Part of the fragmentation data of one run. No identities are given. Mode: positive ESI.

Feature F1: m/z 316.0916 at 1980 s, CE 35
mz & Rel. Int. \\
312.9607 & 12 \\
307.9705 & 11 \\
306.8111 & 16 \\
298.3317 & 42 \\
288.2646 & 59 \\
283.2113 & 14 \\
280.2231 & 14 \\
279.3263 & 29 \\
276.9739 & 11 \\
274.9318 & 55 \\
274.1508 & 29 \\
273.1656 & 100 \\
271.1597 & 32 \\
269.2365 & 9 \\
268.2908 & 10 \\
260.9864 & 54 \\
257.2799 & 8 \\
256.1599 & 14 \\
255.0836 & 17 \\
246.0489 & 12 \\
240.1778 & 11 \\
227.2880 & 17 \\
218.2303 & 13 \\
210.2422 & 8 \\
204.9073 & 9 \\
148.1848 & 8 \\
113.0698 & 18 \\
103.9770 & 8 \\

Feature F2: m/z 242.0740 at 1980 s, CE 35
mz & Rel. Int. \\
228.2883 & 5 \\
227.1190 & 7 \\
226.1450 & 4 \\
224.9288 & 11 \\
224.1216 & 83 \\
222.9403 & 4 \\
219.1552 & 29 \\
214.2288 & 74 \\
209.0687 & 12 \\
207.8760 & 23 \\
205.9329 & 48 \\
204.0100 & 37 \\
202.1111 & 100 \\
199.0975 & 25 \\
197.1124 & 5 \\
185.1655 & 8 \\
184.1095 & 7 \\
178.1589 & 4 \\
176.8676 & 4 \\
171.0133 & 14 \\
167.9662 & 4 \\
165.9135 & 5 \\
154.9657 & 5 \\
152.1142 & 8 \\
114.1323 & 10 \\
95.1298 & 9 \\
87.9745 & 16 \\
71.0435 & 3 \\

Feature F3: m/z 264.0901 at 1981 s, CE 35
mz & Rel. Int. \\
248.9669 & 100 \\
247.0483 & 2 \\
246.1266 & 5 \\
236.0132 & 3 \\
222.8781 & 4 \\
217.8671 & 4 \\

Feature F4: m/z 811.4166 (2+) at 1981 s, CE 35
mz & Rel. Int. \\
1222.5732 & 5 \\
1221.5518 & 7 \\
1166.6810 & 3 \\
1165.5713 & 10 \\
1164.5620 & 18 \\
1066.6295 & 5 \\
1065.4985 & 7 \\
995.4753 & 2 \\
994.4592 & 4 \\
801.8135 & 7 \\
794.0989 & 4 \\
793.2060 & 7 \\
789.1173 & 3 \\
788.4756 & 9 \\
787.8699 & 10 \\
737.5154 & 21 \\
736.5842 & 100 \\
727.8240 & 5 \\
723.1777 & 6 \\
722.4106 & 8 \\
681.4617 & 3 \\
680.5141 & 29 \\
679.7712 & 27 \\
666.9902 & 3 \\
666.0775 & 12 \\
439.2531 & 2 \\
308.2017 & 2 \\

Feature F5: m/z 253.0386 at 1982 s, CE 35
mz & Rel. Int. \\
244.9027 & 16 \\
244.0733 & 11 \\
238.1062 & 6 \\
237.0585 & 30 \\
235.1357 & 100 \\
232.1589 & 11 \\
229.8763 & 5 \\
225.2319 & 18 \\
217.2736 & 26 \\
211.9837 & 48 \\
211.0224 & 7 \\
210.1969 & 6 \\
208.2399 & 7 \\
207.1944 & 18 \\
197.1790 & 29 \\
193.0754 & 7 \\
183.1449 & 7 \\
180.8104 & 9 \\
179.0150 & 7 \\
169.0920 & 13 \\
165.1790 & 5 \\
163.0116 & 6 \\
161.0716 & 7 \\
155.1713 & 5 \\
153.1225 & 8 \\
151.1442 & 25 \\
135.1406 & 5 \\
113.0809 & 6 \\

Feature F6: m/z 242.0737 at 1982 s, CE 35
mz & Rel. Int. \\
225.2134 & 16 \\
224.0636 & 54 \\
214.2080 & 18 \\
211.1763 & 13 \\
210.1936 & 19 \\
208.1336 & 10 \\
207.2290 & 6 \\
206.1969 & 26 \\
205.0793 & 24 \\
204.0755 & 55 \\
202.0038 & 100 \\
201.0372 & 80 \\
199.1173 & 16 \\
197.2142 & 10 \\
194.1665 & 8 \\
182.1261 & 8 \\
179.1952 & 8 \\
178.1119 & 5 \\
168.1036 & 15 \\
166.0060 & 7 \\
159.1912 & 6 \\
158.1361 & 6 \\
148.1878 & 10 \\
147.0403 & 4 \\
146.0541 & 9 \\
143.9176 & 5 \\
127.8805 & 4 \\
119.1545 & 11 \\

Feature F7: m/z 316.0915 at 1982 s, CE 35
mz & Rel. Int. \\
302.1066 & 8 \\
301.1904 & 5 \\
300.1984 & 6 \\
298.0850 & 26 \\
297.2126 & 100 \\
295.2252 & 9 \\
288.0569 & 16 \\
284.7939 & 9 \\
282.9010 & 4 \\
273.1650 & 18 \\
272.1653 & 5 \\
271.2370 & 4 \\
262.2657 & 15 \\
260.8478 & 33 \\
255.2023 & 9 \\
251.9786 & 4 \\
242.1293 & 3 \\
240.1131 & 9 \\
236.2117 & 19 \\
224.1975 & 6 \\
215.2499 & 5 \\
206.9819 & 6 \\
190.2393 & 6 \\
189.0154 & 5 \\
177.1431 & 4 \\
132.0974 & 12 \\
117.1206 & 4 \\
114.0611 & 8 \\

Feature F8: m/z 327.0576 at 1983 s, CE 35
mz & Rel. Int. \\
319.2924 & 2 \\
311.3580 & 3 \\
309.2315 & 12 \\
298.3677 & 5 \\
285.9793 & 4 \\
285.3090 & 2 \\
284.1107 & 14 \\
283.0886 & 9 \\
281.0669 & 20 \\
270.1857 & 10 \\
269.2401 & 4 \\
251.0816 & 11 \\
249.1491 & 3 \\
236.8483 & 100 \\
236.0618 & 7 \\
233.1147 & 4 \\
230.7863 & 2 \\
179.0327 & 95 \\
163.1190 & 11 \\
145.0437 & 4 \\
119.1133 & 7 \\
117.1151 & 9 \\
114.0222 & 2 \\
112.9421 & 12 \\

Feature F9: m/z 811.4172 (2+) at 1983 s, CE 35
mz & Rel. Int. \\
1223.6160 & 2 \\
1222.5707 & 4 \\
1221.6158 & 5 \\
1166.5833 & 4 \\
1165.4912 & 10 \\
1164.5376 & 15 \\
1067.4769 & 2 \\
1066.4536 & 4 \\
1065.4764 & 8 \\
995.5771 & 2 \\
994.5367 & 3 \\
801.7816 & 7 \\
794.1416 & 3 \\
793.2648 & 8 \\
789.0618 & 4 \\
788.1596 & 19 \\
737.5773 & 16 \\
736.6185 & 100 \\
727.6916 & 3 \\
722.6614 & 11 \\
681.0479 & 10 \\
680.0737 & 46 \\
671.3398 & 2 \\
666.9227 & 4 \\
666.0151 & 12 \\
555.3593 & 2 \\
538.3246 & 2 \\
308.1199 & 2 \\

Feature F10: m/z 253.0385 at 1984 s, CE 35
mz & Rel. Int. \\
244.8639 & 27 \\
243.7756 & 25 \\
237.0480 & 19 \\
235.1331 & 100 \\
232.0226 & 10 \\
229.9089 & 17 \\
225.0479 & 56 \\
223.0235 & 14 \\
217.2626 & 41 \\
212.0966 & 54 \\
211.1219 & 13 \\
209.1153 & 8 \\
207.1194 & 31 \\
206.1116 & 9 \\
197.1781 & 39 \\
195.1266 & 8 \\
183.2203 & 20 \\
182.1421 & 7 \\
178.9883 & 6 \\
170.1687 & 7 \\
168.8914 & 8 \\
157.0435 & 10 \\
155.0846 & 13 \\
151.1052 & 40 \\
147.0501 & 7 \\
111.1234 & 12 \\
97.0866 & 7 \\
95.0981 & 17 \\

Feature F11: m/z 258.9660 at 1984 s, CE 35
mz & Rel. Int. \\
250.1337 & 25 \\
241.1078 & 4 \\
231.0278 & 5 \\
217.9055 & 100 \\
197.0820 & 3 \\
174.9871 & 2 \\

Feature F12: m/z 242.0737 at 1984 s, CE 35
mz & Rel. Int. \\
235.2751 & 4 \\
234.0202 & 19 \\
227.1751 & 5 \\
226.2172 & 3 \\
224.1095 & 50 \\
223.2801 & 11 \\
215.2349 & 3 \\
214.1709 & 24 \\
208.2637 & 19 \\
206.0551 & 20 \\
204.1087 & 30 \\
203.0679 & 5 \\
202.0822 & 88 \\
200.9358 & 100 \\
199.1771 & 7 \\
197.1729 & 7 \\
195.0572 & 5 \\
186.1237 & 10 \\
182.1442 & 3 \\
169.1338 & 25 \\
158.0817 & 3 \\
157.0853 & 11 \\
135.0910 & 4 \\
129.0709 & 4 \\
123.0193 & 3 \\
120.8337 & 14 \\
111.0542 & 5 \\
88.0190 & 6 \\

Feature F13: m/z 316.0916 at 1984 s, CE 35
mz & Rel. Int. \\
298.1670 & 15 \\
297.2744 & 71 \\
296.2893 & 3 \\
280.0667 & 25 \\
279.2327 & 100 \\
278.2607 & 4 \\
275.1684 & 2 \\
273.2892 & 3 \\
272.1677 & 2 \\
268.1339 & 5 \\
262.2402 & 30 \\
261.2352 & 22 \\
249.9556 & 6 \\
236.2849 & 14 \\
235.2424 & 2 \\
224.2863 & 7 \\
211.2539 & 3 \\
206.1653 & 3 \\
133.0752 & 2 \\
132.0875 & 8 \\
108.9870 & 4 \\

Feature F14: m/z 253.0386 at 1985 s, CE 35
mz & Rel. Int. \\
244.9164 & 16 \\
244.0353 & 16 \\
237.0466 & 30 \\
235.2576 & 100 \\
232.1638 & 29 \\
225.1589 & 47 \\
223.1872 & 8 \\
217.1839 & 47 \\
211.9252 & 77 \\
211.0652 & 33 \\
209.0374 & 15 \\
206.8388 & 38 \\
197.1006 & 35 \\
195.0425 & 10 \\
193.0809 & 15 \\
183.1821 & 11 \\
179.1273 & 14 \\
177.1725 & 10 \\
171.0880 & 8 \\
168.9687 & 8 \\
163.1956 & 11 \\
155.1541 & 10 \\
151.1617 & 59 \\
147.0118 & 10 \\
141.1252 & 8 \\
123.0800 & 7 \\
119.0787 & 8 \\
107.0642 & 7 \\

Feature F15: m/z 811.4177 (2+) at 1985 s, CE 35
mz & Rel. Int. \\
1222.6406 & 5 \\
1221.5186 & 7 \\
1166.5286 & 4 \\
1165.5464 & 10 \\
1164.5598 & 15 \\
1066.4803 & 4 \\
1065.4889 & 6 \\
994.4507 & 3 \\
802.0388 & 5 \\
801.3121 & 3 \\
793.6337 & 8 \\
792.8074 & 2 \\
789.0282 & 3 \\
788.1151 & 18 \\
737.4836 & 19 \\
736.5826 & 100 \\
727.6599 & 5 \\
723.1354 & 6 \\
722.4120 & 9 \\
681.0117 & 9 \\
680.0643 & 46 \\
666.4781 & 8 \\
665.8130 & 7 \\
538.2286 & 2 \\
308.1777 & 3 \\

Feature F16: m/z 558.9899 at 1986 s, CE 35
mz & Rel. Int. \\
547.7179 & 6 \\
546.9101 & 23 \\
546.3071 & 8 \\
543.3674 & 5 \\
537.8624 & 3 \\
537.1168 & 5 \\
510.2838 & 2 \\
509.3203 & 8 \\
504.0130 & 4 \\
503.2797 & 13 \\
471.7693 & 100 \\
471.1202 & 14 \\
465.9175 & 9 \\
465.1436 & 4 \\
462.4684 & 68 \\
461.8126 & 6 \\
457.1106 & 2 \\
456.4506 & 13 \\
428.8061 & 8 \\
428.1641 & 3 \\
338.8770 & 2 \\

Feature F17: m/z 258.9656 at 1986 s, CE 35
mz & Rel. Int. \\
250.0883 & 10 \\
241.1132 & 4 \\
230.9421 & 4 \\
217.8946 & 100 \\
196.9910 & 3 \\

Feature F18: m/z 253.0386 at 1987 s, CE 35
mz & Rel. Int. \\
238.2070 & 12 \\
236.9976 & 10 \\
235.9949 & 4 \\
235.0560 & 100 \\
225.1595 & 25 \\
221.0666 & 4 \\
218.8951 & 8 \\
212.0721 & 35 \\
211.1877 & 22 \\
209.2383 & 5 \\
208.1812 & 6 \\
207.1388 & 28 \\
197.1474 & 22 \\
195.2315 & 9 \\
193.0681 & 6 \\
169.0324 & 6 \\
165.0893 & 11 \\
162.9208 & 6 \\
151.0580 & 25 \\
149.1186 & 4 \\
139.1802 & 8 \\
135.1160 & 4 \\
131.0935 & 5 \\
119.0196 & 9 \\
113.1165 & 7 \\
107.0718 & 5 \\
101.1285 & 4 \\
83.0747 & 4 \\

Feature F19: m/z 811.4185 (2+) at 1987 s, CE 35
mz & Rel. Int. \\
1222.6122 & 5 \\
1221.6294 & 8 \\
1166.5148 & 4 \\
1165.5586 & 9 \\
1164.5435 & 17 \\
1066.5181 & 4 \\
1065.4915 & 8 \\
994.4832 & 4 \\
801.7252 & 8 \\
794.0141 & 5 \\
793.1597 & 7 \\
789.1090 & 6 \\
788.0652 & 21 \\
737.4849 & 19 \\
736.5940 & 100 \\
727.9212 & 6 \\
722.5835 & 13 \\
681.0375 & 10 \\
680.0870 & 55 \\
666.5485 & 7 \\
665.8395 & 8 \\
538.2783 & 2 \\
308.2979 & 4 \\

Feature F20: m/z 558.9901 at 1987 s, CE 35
mz & Rel. Int. \\
547.7219 & 2 \\
546.9541 & 22 \\
546.1970 & 4 \\
543.5557 & 2 \\
542.4539 & 2 \\
541.1845 & 3 \\
538.3582 & 2 \\
537.3926 & 5 \\
510.1678 & 3 \\
509.2900 & 7 \\
503.4280 & 18 \\
471.8085 & 100 \\
471.2058 & 12 \\
465.9083 & 11 \\
463.1028 & 13 \\
462.3262 & 69 \\
456.5082 & 12 \\
367.6981 & 3 \\

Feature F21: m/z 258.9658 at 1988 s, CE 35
mz & Rel. Int. \\
250.1551 & 32 \\
241.0788 & 11 \\
240.1792 & 3 \\
231.0688 & 13 \\
229.0955 & 3 \\
225.0968 & 3 \\
223.1097 & 2 \\
217.8661 & 100 \\
202.9267 & 2 \\
197.1296 & 7 \\
184.8783 & 3 \\
160.9837 & 2 \\

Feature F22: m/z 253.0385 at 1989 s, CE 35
mz & Rel. Int. \\
244.7452 & 14 \\
244.0187 & 13 \\
238.0913 & 8 \\
237.0043 & 11 \\
235.1121 & 100 \\
229.7903 & 4 \\
225.2471 & 11 \\
222.9590 & 5 \\
220.1218 & 5 \\
217.2608 & 23 \\
211.9914 & 31 \\
211.0818 & 20 \\
208.0998 & 11 \\
207.0438 & 10 \\
198.8483 & 14 \\
197.2303 & 21 \\
183.1699 & 7 \\
181.8267 & 5 \\
179.0270 & 9 \\
161.2016 & 6 \\
151.0784 & 17 \\
145.0932 & 7 \\
141.1219 & 8 \\
138.9709 & 5 \\
135.1726 & 6 \\
125.1205 & 6 \\
95.0674 & 13 \\
80.9763 & 5 \\

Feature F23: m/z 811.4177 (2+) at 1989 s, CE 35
mz & Rel. Int. \\
1222.6228 & 5 \\
1221.5975 & 7 \\
1166.5820 & 4 \\
1165.5435 & 11 \\
1164.5637 & 18 \\
1066.4934 & 4 \\
1065.5055 & 8 \\
995.4908 & 2 \\
994.4521 & 4 \\
801.7318 & 7 \\
794.0443 & 5 \\
793.1746 & 8 \\
789.1016 & 3 \\
788.1003 & 18 \\
737.4704 & 19 \\
736.5862 & 100 \\
728.5950 & 3 \\
727.7115 & 5 \\
723.4726 & 3 \\
722.5643 & 13 \\
680.6097 & 28 \\
679.8295 & 29 \\
671.4378 & 2 \\
666.9012 & 2 \\
666.0855 & 12 \\
456.1654 & 2 \\
439.1837 & 2 \\
308.1458 & 3 \\

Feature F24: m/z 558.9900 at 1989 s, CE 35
mz & Rel. Int. \\
547.2456 & 24 \\
546.4682 & 12 \\
543.8719 & 3 \\
540.5352 & 2 \\
537.4000 & 4 \\
510.1402 & 3 \\
509.2255 & 8 \\
503.5005 & 13 \\
502.8784 & 4 \\
477.3181 & 2 \\
471.8104 & 100 \\
471.1843 & 5 \\
466.2364 & 6 \\
465.4250 & 7 \\
462.9056 & 42 \\
462.2415 & 54 \\
457.1077 & 3 \\
456.3364 & 10 \\
428.7590 & 14 \\
338.9307 & 3 \\
306.9482 & 2 \\

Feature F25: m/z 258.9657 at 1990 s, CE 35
mz & Rel. Int. \\
250.0614 & 11 \\
241.0725 & 5 \\
230.9169 & 6 \\
217.8726 & 100 \\
197.0471 & 2 \\

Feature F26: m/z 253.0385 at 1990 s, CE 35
mz & Rel. Int. \\
243.7860 & 11 \\
238.2619 & 5 \\
236.9899 & 21 \\
235.2246 & 100 \\
231.8066 & 8 \\
224.9385 & 9 \\
217.1499 & 22 \\
212.0738 & 31 \\
211.1399 & 7 \\
209.1914 & 4 \\
207.0452 & 13 \\
197.1270 & 19 \\
191.0560 & 5 \\
189.0764 & 7 \\
183.2134 & 5 \\
182.0850 & 7 \\
177.1852 & 4 \\
173.0289 & 6 \\
171.0515 & 7 \\
169.0494 & 5 \\
151.1786 & 24 \\
147.1349 & 7 \\
141.1158 & 10 \\
137.1734 & 8 \\
135.1689 & 6 \\
123.0314 & 9 \\
110.9872 & 5 \\
109.1344 & 12 \\

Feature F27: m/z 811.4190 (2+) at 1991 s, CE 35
mz & Rel. Int. \\
1222.5543 & 4 \\
1221.5997 & 7 \\
1166.5786 & 3 \\
1165.5579 & 10 \\
1164.4991 & 16 \\
1066.4730 & 4 \\
1065.4927 & 9 \\
994.4261 & 4 \\
801.7446 & 7 \\
794.1620 & 3 \\
793.2986 & 7 \\
788.9526 & 3 \\
788.1005 & 18 \\
737.5519 & 13 \\
736.5858 & 100 \\
727.7377 & 4 \\
723.4594 & 4 \\
722.5755 & 15 \\
680.6059 & 32 \\
679.8076 & 26 \\
666.0214 & 14 \\
456.2164 & 2 \\
308.2399 & 3 \\

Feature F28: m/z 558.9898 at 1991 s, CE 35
mz & Rel. Int. \\
547.7753 & 4 \\
546.9885 & 39 \\
546.2160 & 6 \\
543.8912 & 3 \\
543.2484 & 5 \\
540.9845 & 4 \\
537.9616 & 4 \\
537.1229 & 7 \\
533.1724 & 2 \\
527.5947 & 2 \\
509.9446 & 5 \\
509.3083 & 6 \\
504.1606 & 7 \\
503.3777 & 25 \\
497.9713 & 2 \\
497.2198 & 3 \\
472.0999 & 61 \\
471.4852 & 72 \\
468.7763 & 2 \\
465.8459 & 19 \\
463.1202 & 12 \\
462.3334 & 100 \\
456.5226 & 17 \\
436.1190 & 2 \\
433.6771 & 2 \\
339.0045 & 3 \\
307.0555 & 2 \\

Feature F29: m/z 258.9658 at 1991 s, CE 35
mz & Rel. Int. \\
250.1145 & 15 \\
241.0158 & 5 \\
230.9281 & 3 \\
217.8579 & 100 \\

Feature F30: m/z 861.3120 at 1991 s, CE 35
mz & Rel. Int. \\
844.5637 & 20 \\
843.7279 & 52 \\
842.2919 & 6 \\
840.1247 & 9 \\
829.5859 & 100 \\
799.5852 & 6 \\
772.0502 & 4 \\
739.3790 & 5 \\
691.1222 & 7 \\
648.8329 & 9 \\
637.8272 & 20 \\
562.4058 & 4 \\
517.1624 & 6 \\
483.9304 & 6 \\

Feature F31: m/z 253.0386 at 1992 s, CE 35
mz & Rel. Int. \\
245.8555 & 9 \\
244.8727 & 17 \\
244.0280 & 19 \\
242.7631 & 7 \\
236.9191 & 25 \\
235.1130 & 100 \\
231.0849 & 7 \\
224.7435 & 23 \\
217.1578 & 28 \\
212.0783 & 27 \\
211.1978 & 9 \\
209.1886 & 13 \\
208.2644 & 8 \\
207.0638 & 27 \\
197.1437 & 17 \\
195.0421 & 9 \\
179.0827 & 7 \\
178.2287 & 8 \\
172.1857 & 7 \\
171.0159 & 6 \\
167.0826 & 6 \\
151.1317 & 29 \\
125.0855 & 8 \\
123.1087 & 16 \\
121.1617 & 7 \\
109.0616 & 7 \\
105.1358 & 6 \\
81.0951 & 9 \\

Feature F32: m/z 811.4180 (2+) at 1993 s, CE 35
mz & Rel. Int. \\
1222.5353 & 5 \\
1221.4902 & 7 \\
1166.5376 & 4 \\
1165.5598 & 13 \\
1164.4822 & 18 \\
1066.5315 & 5 \\
1065.4849 & 9 \\
995.4797 & 3 \\
994.4581 & 3 \\
801.6879 & 8 \\
793.6943 & 8 \\
792.8594 & 3 \\
788.5882 & 13 \\
787.8469 & 12 \\
737.4654 & 22 \\
736.5843 & 100 \\
727.7941 & 6 \\
723.1691 & 9 \\
722.4507 & 10 \\
681.0388 & 8 \\
680.0769 & 53 \\
666.5312 & 10 \\
665.7890 & 6 \\
308.2449 & 3 \\

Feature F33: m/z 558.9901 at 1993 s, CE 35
mz & Rel. Int. \\
547.7510 & 5 \\
546.8876 & 36 \\
546.0168 & 2 \\
543.4316 & 8 \\
537.9103 & 5 \\
537.1687 & 5 \\
509.5000 & 9 \\
504.1463 & 4 \\
503.3320 & 25 \\
497.8016 & 4 \\
472.3825 & 15 \\
466.1737 & 8 \\
465.5262 & 6 \\
462.4799 & 100 \\
461.7764 & 13 \\
428.7413 & 9 \\

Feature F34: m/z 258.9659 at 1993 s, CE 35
mz & Rel. Int. \\
250.7856 & 4 \\
250.0146 & 21 \\
241.1921 & 6 \\
230.8288 & 6 \\
223.0887 & 3 \\
217.8881 & 100 \\
215.0717 & 2 \\
213.1234 & 2 \\
197.1516 & 3 \\
185.0988 & 2 \\
174.9654 & 2 \\

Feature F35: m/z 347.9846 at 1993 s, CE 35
mz & Rel. Int. \\
340.1710 & 7 \\
338.2038 & 8 \\
332.0817 & 19 \\
330.9571 & 17 \\
330.1646 & 70 \\
329.0776 & 28 \\
321.9420 & 17 \\
320.9899 & 6 \\
320.1508 & 18 \\
319.0056 & 8 \\
317.7752 & 10 \\
311.0369 & 20 \\
307.1238 & 11 \\
304.2692 & 13 \\
302.0771 & 100 \\
301.3550 & 50 \\
283.9669 & 6 \\
282.1848 & 8 \\
276.2428 & 9 \\
263.2007 & 10 \\
259.1308 & 9 \\
255.0414 & 6 \\
248.9420 & 6 \\
243.0312 & 7 \\
231.9751 & 8 \\
226.2805 & 7 \\
221.1552 & 6 \\
218.8696 & 10 \\

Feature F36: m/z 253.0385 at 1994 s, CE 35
mz & Rel. Int. \\
244.8570 & 12 \\
243.9114 & 26 \\
237.0199 & 23 \\
234.9670 & 100 \\
229.8899 & 12 \\
225.0836 & 13 \\
224.1101 & 5 \\
223.2783 & 5 \\
217.1647 & 13 \\
212.0435 & 40 \\
211.0680 & 16 \\
209.1039 & 6 \\
208.2195 & 12 \\
207.2257 & 24 \\
194.8572 & 6 \\
192.1205 & 6 \\
191.0170 & 6 \\
169.1792 & 12 \\
165.1882 & 5 \\
163.0846 & 8 \\
155.1523 & 6 \\
152.1944 & 6 \\
151.0355 & 33 \\
147.1145 & 6 \\
141.0930 & 6 \\
135.1742 & 7 \\
130.9619 & 13 \\
109.1278 & 9 \\

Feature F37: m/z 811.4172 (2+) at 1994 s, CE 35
mz & Rel. Int. \\
1222.5188 & 6 \\
1221.4856 & 6 \\
1166.5798 & 2 \\
1165.5939 & 10 \\
1164.5791 & 15 \\
1066.5336 & 4 \\
1065.4956 & 6 \\
995.3736 & 2 \\
994.4360 & 4 \\
801.7683 & 6 \\
794.0828 & 5 \\
793.2603 & 9 \\
789.0757 & 5 \\
788.0860 & 18 \\
737.4680 & 18 \\
736.5600 & 100 \\
728.5860 & 3 \\
727.7358 & 4 \\
723.5333 & 3 \\
722.5716 & 11 \\
680.9979 & 10 \\
680.0873 & 46 \\
666.9682 & 3 \\
666.0601 & 11 \\
538.2658 & 2 \\
456.2217 & 2 \\
308.2529 & 3 \\

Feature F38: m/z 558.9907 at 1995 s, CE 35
mz & Rel. Int. \\
547.2369 & 15 \\
546.4407 & 12 \\
543.9061 & 5 \\
537.7176 & 2 \\
537.0732 & 2 \\
509.3459 & 8 \\
504.1347 & 2 \\
503.4161 & 13 \\
502.7872 & 2 \\
497.9711 & 3 \\
471.8461 & 100 \\
466.0868 & 8 \\
465.4587 & 5 \\
463.4108 & 3 \\
462.4880 & 58 \\
461.8097 & 7 \\
457.1049 & 3 \\
456.3578 & 6 \\
428.6689 & 3 \\

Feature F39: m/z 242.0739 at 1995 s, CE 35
mz & Rel. Int. \\
232.8813 & 13 \\
226.7994 & 18 \\
225.1700 & 46 \\
224.2606 & 85 \\
213.8610 & 31 \\
209.0470 & 14 \\
208.0860 & 18 \\
205.9993 & 32 \\
204.0411 & 87 \\
201.8598 & 100 \\
200.8881 & 52 \\
199.1379 & 10 \\
198.0147 & 8 \\
190.0274 & 12 \\
185.0210 & 7 \\
177.9306 & 9 \\
174.1789 & 25 \\
172.1155 & 5 \\
171.0166 & 16 \\
167.9898 & 13 \\
159.1251 & 13 \\
140.9683 & 6 \\
129.0408 & 34 \\
116.0817 & 7 \\
114.0152 & 5 \\
100.0073 & 6 \\
94.8962 & 7 \\
81.0825 & 12 \\

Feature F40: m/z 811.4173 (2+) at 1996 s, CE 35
mz & Rel. Int. \\
1222.5544 & 4 \\
1221.5491 & 6 \\
1166.4956 & 3 \\
1165.5056 & 10 \\
1164.5215 & 16 \\
1066.4121 & 4 \\
1065.4692 & 8 \\
995.4514 & 3 \\
994.3779 & 4 \\
801.7317 & 9 \\
793.9539 & 3 \\
793.1788 & 7 \\
788.6517 & 10 \\
787.8228 & 13 \\
737.4991 & 19 \\
736.5579 & 100 \\
728.5951 & 4 \\
727.6871 & 4 \\
723.6027 & 3 \\
722.5482 & 11 \\
681.0357 & 11 \\
680.0679 & 49 \\
666.4914 & 6 \\
665.7792 & 8 \\
626.2989 & 2 \\
308.2466 & 3 \\

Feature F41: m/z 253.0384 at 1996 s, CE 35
mz & Rel. Int. \\
244.7932 & 23 \\
244.0517 & 5 \\
240.9014 & 5 \\
236.7698 & 28 \\
235.2021 & 100 \\
225.1202 & 19 \\
217.2664 & 29 \\
212.0264 & 36 \\
211.1769 & 25 \\
209.0719 & 8 \\
208.0851 & 8 \\
207.1882 & 10 \\
197.2363 & 10 \\
193.2143 & 7 \\
191.1525 & 6 \\
183.0366 & 5 \\
182.1278 & 5 \\
171.0489 & 10 \\
169.1977 & 10 \\
163.0667 & 4 \\
151.0899 & 21 \\
147.1659 & 6 \\
145.1226 & 5 \\
141.1613 & 4 \\
133.0137 & 4 \\
122.9384 & 8 \\
119.0565 & 5 \\
87.0205 & 8 \\

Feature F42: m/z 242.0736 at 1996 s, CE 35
mz & Rel. Int. \\
235.2869 & 17 \\
234.0264 & 11 \\
228.8565 & 17 \\
225.1805 & 10 \\
224.2100 & 71 \\
218.8786 & 6 \\
214.1569 & 22 \\
213.0988 & 9 \\
206.0192 & 42 \\
204.0755 & 28 \\
202.0325 & 100 \\
201.0958 & 41 \\
200.1714 & 21 \\
198.0915 & 16 \\
184.9839 & 10 \\
184.1171 & 7 \\
177.2027 & 8 \\
176.0425 & 17 \\
157.0140 & 12 \\
149.0718 & 6 \\
147.8678 & 5 \\
139.9599 & 5 \\
138.9884 & 4 \\
131.0477 & 6 \\
130.0779 & 14 \\
108.8620 & 5 \\
97.1285 & 4 \\
91.1164 & 6 \\

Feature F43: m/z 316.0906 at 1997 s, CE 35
mz & Rel. Int. \\
298.3184 & 100 \\
280.2656 & 56 \\
262.2709 & 19 \\
250.2606 & 28 \\
238.2913 & 4 \\
212.2538 & 12 \\
116.0809 & 4 \\

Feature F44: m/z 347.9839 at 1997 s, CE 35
mz & Rel. Int. \\
339.3756 & 11 \\
331.8908 & 27 \\
331.1477 & 13 \\
330.3541 & 49 \\
329.2282 & 100 \\
321.9387 & 25 \\
320.1129 & 13 \\
317.8536 & 10 \\
316.0722 & 22 \\
306.9371 & 25 \\
305.8868 & 8 \\
305.2164 & 9 \\
304.1612 & 11 \\
302.0435 & 54 \\
301.0189 & 25 \\
295.0203 & 7 \\
291.3389 & 5 \\
274.2148 & 6 \\
271.2681 & 11 \\
260.1685 & 11 \\
251.2414 & 7 \\
232.1834 & 41 \\
196.9337 & 8 \\
192.9239 & 7 \\
192.2042 & 10 \\
172.0990 & 6 \\
150.9766 & 6 \\
145.0353 & 8 \\

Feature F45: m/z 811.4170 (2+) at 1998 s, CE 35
mz & Rel. Int. \\
1222.5372 & 5 \\
1221.5215 & 6 \\
1166.4849 & 3 \\
1165.5472 & 11 \\
1164.5924 & 15 \\
1066.5232 & 4 \\
1065.5266 & 6 \\
994.5627 & 4 \\
802.0914 & 6 \\
793.8139 & 4 \\
793.0444 & 4 \\
788.5215 & 9 \\
787.7820 & 10 \\
738.0439 & 3 \\
737.4048 & 14 \\
736.5907 & 100 \\
727.9348 & 5 \\
723.6054 & 3 \\
722.7162 & 12 \\
681.0618 & 10 \\
680.0767 & 50 \\
666.0063 & 11 \\
456.2154 & 2 \\
308.3139 & 3 \\

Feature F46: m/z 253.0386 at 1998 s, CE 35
mz & Rel. Int. \\
245.8431 & 37 \\
243.8150 & 51 \\
238.2102 & 34 \\
236.8535 & 30 \\
232.8208 & 19 \\
226.9156 & 13 \\
225.0912 & 40 \\
223.0960 & 18 \\
221.0696 & 14 \\
217.1337 & 47 \\
211.9540 & 100 \\
208.9246 & 24 \\
208.0826 & 15 \\
206.9601 & 40 \\
197.1869 & 44 \\
195.2233 & 22 \\
179.0693 & 19 \\
177.1940 & 12 \\
175.0742 & 13 \\
168.9937 & 33 \\
165.0748 & 18 \\
163.1762 & 11 \\
151.0464 & 45 \\
149.1749 & 12 \\
139.1019 & 12 \\
131.1046 & 10 \\
123.0616 & 20 \\
109.0828 & 14 \\

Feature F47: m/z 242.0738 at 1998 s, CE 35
mz & Rel. Int. \\
229.8028 & 30 \\
224.1943 & 96 \\
223.1309 & 44 \\
219.0033 & 8 \\
213.9268 & 22 \\
210.1193 & 18 \\
207.9774 & 16 \\
203.8809 & 100 \\
201.9574 & 45 \\
201.1600 & 89 \\
196.0492 & 7 \\
193.2455 & 7 \\
184.9607 & 5 \\
183.8120 & 7 \\
182.0402 & 7 \\
180.1146 & 12 \\
174.0039 & 5 \\
173.0247 & 7 \\
170.0190 & 13 \\
168.1093 & 16 \\
166.0159 & 11 \\
140.1756 & 10 \\
132.0538 & 7 \\
123.1576 & 13 \\
115.8676 & 5 \\
112.8838 & 9 \\
93.1298 & 13 \\
88.0481 & 30 \\

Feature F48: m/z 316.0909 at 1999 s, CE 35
mz & Rel. Int. \\
298.3192 & 100 \\
280.3441 & 56 \\
262.3268 & 17 \\
250.2654 & 33 \\
242.2216 & 11 \\
238.2507 & 4 \\
212.2709 & 15 \\
116.0714 & 5 \\

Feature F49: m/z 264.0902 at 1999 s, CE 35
mz & Rel. Int. \\
251.0366 & 4 \\
248.9951 & 100 \\
247.1079 & 2 \\
236.0701 & 5 \\
218.1074 & 4 \\

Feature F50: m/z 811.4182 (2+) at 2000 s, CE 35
mz & Rel. Int. \\
1358.7181 & 3 \\
1222.6230 & 6 \\
1221.5735 & 10 \\
1166.7139 & 8 \\
1165.4658 & 16 \\
1164.4976 & 28 \\
1066.4988 & 8 \\
1065.4611 & 13 \\
995.4874 & 3 \\
994.4087 & 6 \\
802.4429 & 4 \\
801.7357 & 8 \\
794.7518 & 3 \\
793.5456 & 12 \\
792.7928 & 4 \\
788.9697 & 11 \\
788.1152 & 30 \\
737.9535 & 7 \\
737.0366 & 100 \\
736.2996 & 95 \\
727.9255 & 13 \\
722.6636 & 24 \\
680.4974 & 56 \\
679.8143 & 44 \\
666.9399 & 5 \\
665.9888 & 19 \\
456.2100 & 4 \\
308.2838 & 5 \\

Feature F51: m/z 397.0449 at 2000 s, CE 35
mz & Rel. Int. \\
388.7588 & 6 \\
382.9963 & 23 \\
382.0777 & 100 \\
381.0349 & 51 \\
379.0967 & 29 \\
370.9493 & 7 \\
369.0889 & 33 \\
365.2153 & 54 \\
356.1393 & 9 \\
355.1519 & 8 \\
352.9702 & 17 \\
340.9901 & 9 \\
337.2195 & 9 \\
335.2260 & 6 \\
327.0018 & 6 \\
325.1537 & 8 \\
313.9627 & 10 \\
313.0159 & 25 \\
299.2048 & 7 \\
297.2492 & 11 \\
285.0454 & 38 \\
280.9656 & 7 \\
236.1721 & 29 \\
195.0434 & 37 \\
177.1157 & 8 \\
174.1166 & 9 \\
145.1583 & 9 \\
113.0881 & 7 \\

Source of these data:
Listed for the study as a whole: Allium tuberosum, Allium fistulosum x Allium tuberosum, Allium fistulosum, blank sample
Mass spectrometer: LTQ-FT (Thermo Fisher Scientific)
This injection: tissue: leaf; cultivar: Nissatonegi; organism: Allium fistulosum
Study: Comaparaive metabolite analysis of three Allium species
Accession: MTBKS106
